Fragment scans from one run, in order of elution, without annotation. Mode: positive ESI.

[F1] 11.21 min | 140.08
# mass/charge,Int.
116.9721,1000
140.0817,450
122.0714,251
123.0917,62

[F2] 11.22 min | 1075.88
# mass/charge,Int.
229.0010,1000
601.4849,526
214.9854,346
213.0064,333
247.0113,265
769.6739,249
281.1046,239
171.0137,210
267.0885,204
325.0765,189
197.0117,180
232.9962,176
254.9617,165
254.9988,130

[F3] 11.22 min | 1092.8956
# mass/charge,Int.
601.4853,1000
229.0012,930
769.6713,585
213.0060,360
281.1042,307
247.0118,277
214.9853,219
171.0134,215
297.1018,182
433.2952,178
267.0888,175
325.0768,169
239.1118,165
240.9834,165

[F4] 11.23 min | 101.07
# mass/charge,Int.
101.0713,1000
101.0349,658
101.1076,237
101.0792,149

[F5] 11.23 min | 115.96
# mass/charge,Int.
116.1436,1000
116.1070,342
115.9641,183
116.0706,74
116.0169,41

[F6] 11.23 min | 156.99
# mass/charge,Int.
115.9643,1000
133.9748,221

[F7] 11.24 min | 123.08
# mass/charge,Int.
123.0794,1000
123.0918,609
123.0662,128
123.0575,37

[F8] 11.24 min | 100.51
# mass/charge,Int.
100.0760,1000
100.0509,106
100.1124,83
100.0397,35

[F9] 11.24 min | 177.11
# mass/charge,Int.
177.1132,1000
149.0230,459
136.0869,368
137.0945,173
109.0761,140
160.0868,138
150.1027,119
122.0715,54
134.0712,46
110.0713,32
135.0665,31
135.0911,28
133.0757,27

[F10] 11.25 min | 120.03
# mass/charge,Int.
105.0704,1000

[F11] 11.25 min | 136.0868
# mass/charge,Int.
136.0868,1000
109.0762,278
119.0605,67
121.0637,18
107.0604,18
109.0107,13

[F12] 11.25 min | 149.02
# mass/charge,Int.
149.0232,1000
122.0713,376
121.0285,159
105.0337,155
140.0815,122
108.0560,83
108.0681,70
107.0607,68
132.0556,31
109.0636,28
121.1011,25

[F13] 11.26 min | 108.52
# mass/charge,Int.
108.0810,1000
108.0560,440

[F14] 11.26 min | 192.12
# mass/charge,Int.
151.0978,1000
110.0716,711
111.0794,417
175.0974,415
150.1024,345
109.0764,282
112.0872,276
152.1057,262
124.0869,254
134.0710,211
133.0763,108
149.0820,74
136.0863,61
145.8297,56

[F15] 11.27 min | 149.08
# mass/charge,Int.
149.0821,1000
122.0714,599
105.0338,262
121.0286,233
140.0817,157
108.0560,144
107.0606,137
108.0686,136
131.0493,51
121.1011,45
132.0553,37

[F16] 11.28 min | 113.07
# mass/charge,Int.
113.0904,1000
113.1074,954
113.0713,698
113.0837,141
113.0598,131

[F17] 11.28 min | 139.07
# mass/charge,Int.
116.9722,1000
122.0715,847
121.0287,330
121.1012,279
115.9641,226
122.0794,131
113.9643,99
112.0873,94
122.0960,67
112.0507,63

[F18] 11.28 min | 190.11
# mass/charge,Int.
190.1081,1000
149.0820,610
149.0233,487
150.0898,469
167.0064,313
122.0714,311
173.0816,273
148.0865,241
163.0976,240
148.9957,207
108.0560,176
111.0792,151
110.0716,124
107.0606,58

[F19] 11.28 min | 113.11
# mass/charge,Int.
113.1075,1000
111.0912,24

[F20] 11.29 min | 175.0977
# mass/charge,Int.
175.0980,1000
134.0710,367
135.0788,196
148.0871,195
107.0604,68
158.0708,62
131.0856,57
160.0735,44
157.1009,43
133.0762,40

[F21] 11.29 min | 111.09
# mass/charge,Int.
111.0919,1000
106.0152,8

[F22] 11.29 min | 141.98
# mass/charge,Int.
118.9675,1000
100.0509,796
113.9639,169
100.0872,115
100.9571,110
125.1077,64
101.0713,48

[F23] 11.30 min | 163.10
# mass/charge,Int.
163.0975,1000
122.0714,394
123.0793,197
136.0869,163
105.0338,109
146.0708,103
121.0760,87
140.0812,56
110.0715,33
145.0645,33
107.0605,19
120.0556,16

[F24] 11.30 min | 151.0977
# mass/charge,Int.
151.0976,1000
111.0794,765
110.0715,553
124.0870,137
134.0713,96
107.0856,85
109.0763,80

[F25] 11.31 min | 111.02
# mass/charge,Int.
111.0919,1000
110.0716,42
111.0678,15
111.0556,6

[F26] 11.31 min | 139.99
# mass/charge,Int.
116.9720,1000
122.0714,189
123.0918,46

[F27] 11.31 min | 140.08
# mass/charge,Int.
116.9720,1000
140.0816,318
122.0713,191
123.0917,62

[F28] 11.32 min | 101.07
# mass/charge,Int.
101.0713,1000
101.0349,696
101.1076,283
101.0791,136

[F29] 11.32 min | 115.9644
# mass/charge,Int.
116.1436,1000
116.1070,272
115.9643,183
116.0705,70

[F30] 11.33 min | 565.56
# mass/charge,Int.
310.3098,1000
282.2787,961
281.2948,223
309.3258,221
299.3045,125
327.3369,107

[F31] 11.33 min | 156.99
# mass/charge,Int.
115.9642,1000
133.9747,189

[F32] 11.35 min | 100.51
# mass/charge,Int.
100.0760,1000
100.0509,132
100.1123,61
100.0396,31
100.9570,11

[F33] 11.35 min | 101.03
# mass/charge,Int.
101.0714,1000
101.0349,845
101.1078,183
101.0792,148
100.9571,12

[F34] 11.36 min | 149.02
# mass/charge,Int.
149.0232,1000
122.0713,437
105.0337,198
121.0283,132
140.0817,113
108.0560,95
108.0682,85
107.0607,74
131.0492,36
132.0553,31

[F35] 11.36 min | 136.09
# mass/charge,Int.
136.0868,1000
109.0762,316
119.0608,77

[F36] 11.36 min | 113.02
# mass/charge,Int.
100.9571,1000

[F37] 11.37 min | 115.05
# mass/charge,Int.
115.0949,1000
115.0505,995
115.0755,389
115.0869,357
115.1232,149

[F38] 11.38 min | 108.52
# mass/charge,Int.
108.0810,1000
108.0561,616
107.4693,36

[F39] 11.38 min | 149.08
# mass/charge,Int.
149.0819,1000
122.0712,523
121.0284,216
105.0338,206
140.0816,168
108.0558,145
107.0605,122
108.0684,89
132.0554,46
131.0490,43
109.0635,39

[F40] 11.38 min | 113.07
# mass/charge,Int.
113.0713,1000
102.9549,59

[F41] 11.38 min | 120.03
# mass/charge,Int.
105.0702,1000
116.9723,145

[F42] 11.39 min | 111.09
# mass/charge,Int.
111.0918,1000
102.9568,11

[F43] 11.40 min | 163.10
# mass/charge,Int.
163.0975,1000
122.0714,402
136.0866,176
123.0792,152
105.0337,144
146.0710,88
121.0762,76
145.0646,45
140.0815,36
110.0712,36
105.0449,36
120.0563,29
108.0559,17

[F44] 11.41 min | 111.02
# mass/charge,Int.
102.9567,1000
106.0155,712

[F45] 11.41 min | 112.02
# mass/charge,Int.
100.9571,1000
107.0128,549

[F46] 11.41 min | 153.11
# mass/charge,Int.
112.0871,1000
153.1133,443
136.0868,270
117.9596,215
111.0919,166
101.0115,148
135.9700,97
110.0714,95
112.0357,74
140.9753,58
111.0801,52
118.9675,49
100.0144,44

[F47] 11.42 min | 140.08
# mass/charge,Int.
116.9720,1000
140.0816,222
122.0713,136

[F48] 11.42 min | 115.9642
# mass/charge,Int.
115.9640,1000
110.9587,76

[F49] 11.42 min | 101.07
# mass/charge,Int.
101.0713,1000
101.0349,783
101.1077,248
101.0792,178

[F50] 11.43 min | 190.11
# mass/charge,Int.
190.1083,1000
149.0821,654
149.0231,464
167.0064,430
150.0897,420
173.0818,225
163.0977,198
122.0714,194
148.9953,182
108.0558,180
110.0712,152
148.0867,151
111.0793,124
125.9801,102

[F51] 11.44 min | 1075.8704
# mass/charge,Int.
229.0010,1000
601.4862,496
213.0067,319
214.9859,308
171.0135,262
769.6700,246
247.0110,222
232.9958,183
267.0892,177
281.1057,172
283.0845,158
297.0996,151
197.0117,150
325.0778,148

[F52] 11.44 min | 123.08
# mass/charge,Int.
123.0794,1000
120.6515,34

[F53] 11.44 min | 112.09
# mass/charge,Int.
112.0872,1000
100.9571,17
104.9521,5

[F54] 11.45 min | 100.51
# mass/charge,Int.
100.0760,1000
100.0509,146
100.1125,71
100.0397,40
100.9573,12

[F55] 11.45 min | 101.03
# mass/charge,Int.
101.0713,1000
101.0349,954
101.1077,191
101.0792,138

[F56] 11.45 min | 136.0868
# mass/charge,Int.
136.0867,1000
109.0763,319
119.0604,79
107.0604,33
121.0638,17

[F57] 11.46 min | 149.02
# mass/charge,Int.
149.0231,1000
122.0713,354
105.0336,168
121.0285,148
140.0817,111
107.0604,90
108.0557,83
108.0683,43
131.0491,36
121.1015,16

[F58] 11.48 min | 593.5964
# mass/charge,Int.
310.3098,1000
309.3254,217
327.3360,120

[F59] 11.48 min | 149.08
# mass/charge,Int.
149.0818,1000
122.0713,481
121.0284,262
105.0337,245
108.0682,140
140.0820,131
108.0558,123
107.0607,123
132.0555,60
131.0492,49
109.0634,21
121.1015,20

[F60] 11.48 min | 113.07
# mass/charge,Int.
113.0711,1000
100.9573,30
111.0913,25

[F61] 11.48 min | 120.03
# mass/charge,Int.
105.0697,1000
112.9488,180
114.9684,134

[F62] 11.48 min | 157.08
# mass/charge,Int.
115.9642,1000
157.0835,689
133.9748,214
111.0749,53

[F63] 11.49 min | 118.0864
# mass/charge,Int.
118.0863,1000
100.1124,598

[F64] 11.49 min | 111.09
# mass/charge,Int.
111.0918,1000
111.0670,39
111.0557,27
110.0714,18
111.0444,7

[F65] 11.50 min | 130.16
# mass/charge,Int.
130.1589,1000
112.9669,379
113.9638,155

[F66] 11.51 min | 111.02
# mass/charge,Int.
106.0150,1000

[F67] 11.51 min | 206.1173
# mass/charge,Int.
206.1171,1000
189.0907,184
123.0440,142
149.0594,112
165.0910,79
165.1129,62
148.0867,51
124.0870,51
161.0959,33
107.0604,30
164.1065,25
121.0648,12
147.0801,11

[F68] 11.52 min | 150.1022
# mass/charge,Int.
150.1022,1000
109.0762,151
133.0759,133
110.0840,132
110.0599,32
123.0916,30
107.0730,9
108.9038,9

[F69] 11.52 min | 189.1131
# mass/charge,Int.
189.1131,1000
148.0866,615
107.0605,458
172.0867,27

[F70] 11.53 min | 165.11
# mass/charge,Int.
165.1133,1000
148.0866,706
107.0606,302
124.0868,246

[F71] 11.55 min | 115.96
# mass/charge,Int.
110.9589,1000

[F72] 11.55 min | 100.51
# mass/charge,Int.
100.0760,1000
100.9570,546
100.1123,536
100.5103,147
100.6338,22

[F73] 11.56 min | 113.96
# mass/charge,Int.
113.9638,1000
100.0062,513

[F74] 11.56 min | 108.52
# mass/charge,Int.
108.0810,1000

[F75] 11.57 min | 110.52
# mass/charge,Int.
110.0715,1000

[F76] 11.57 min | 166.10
# mass/charge,Int.
124.0870,1000
166.0973,381
142.9668,225
115.9642,167
125.0709,91

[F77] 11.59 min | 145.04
# mass/charge,Int.
122.0193,1000
121.9662,776
103.9558,104
104.0088,50

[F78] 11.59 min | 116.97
# mass/charge,Int.
113.9638,1000
116.9724,592
100.1125,228

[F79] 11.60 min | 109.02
# mass/charge,Int.
106.1513,1000

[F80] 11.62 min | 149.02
# mass/charge,Int.
149.0232,1000
130.9664,197
121.0285,159
107.9506,118
105.0335,86
125.9611,66
132.9644,27
121.9666,27
131.0492,25
113.9637,23
141.9695,21
121.1010,21
105.0393,15
115.9703,11

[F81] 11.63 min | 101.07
# mass/charge,Int.
101.0712,1000
101.0792,428
101.0604,366
100.9574,55
101.1147,33

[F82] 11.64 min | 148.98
# mass/charge,Int.
148.9769,1000
130.9663,726
121.0285,484
107.9507,474
125.9610,325
105.0334,263
131.0493,116
121.9659,108
121.0395,73
141.9693,63
121.1013,55
115.9701,54
132.9642,50
113.9638,32

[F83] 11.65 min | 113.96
# mass/charge,Int.
113.9639,1000
100.0066,32

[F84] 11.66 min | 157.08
# mass/charge,Int.
115.9644,1000
157.0835,476
126.9554,444
133.9500,275
133.9754,194
144.9656,163
151.9605,120
105.9555,72
113.9637,60
123.9659,55
139.1114,50
142.9780,44

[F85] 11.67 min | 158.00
# mass/charge,Int.
125.0026,1000
106.9922,801
111.9684,100

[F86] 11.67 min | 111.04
# mass/charge,Int.
106.0148,1000

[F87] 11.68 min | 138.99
# mass/charge,Int.
115.9703,1000
113.9639,277
116.9722,228
121.0287,104
131.9747,59
121.1011,49
121.0397,42

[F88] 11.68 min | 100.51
# mass/charge,Int.
100.0761,1000
100.1124,39
100.9572,32
100.0246,8
100.9884,6

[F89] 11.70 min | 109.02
# mass/charge,Int.
109.1015,1000
109.0651,558
109.0764,431

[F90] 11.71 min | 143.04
# mass/charge,Int.
120.0237,1000
114.9660,259
113.9639,136
102.0133,122
117.9662,87
132.9767,81
101.0714,66
101.9506,63
125.0962,43
119.9612,41

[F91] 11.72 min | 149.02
# mass/charge,Int.
149.0232,1000
130.9664,383
107.9507,213
121.0285,158
125.9610,137
105.0336,84
115.9702,83
138.9855,39
131.0492,38
121.1010,18

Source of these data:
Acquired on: qExactive
Sample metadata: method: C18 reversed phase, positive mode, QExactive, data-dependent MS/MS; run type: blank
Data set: Fermentation Festival Samples GNPS
Tags: Fermentation
MassIVE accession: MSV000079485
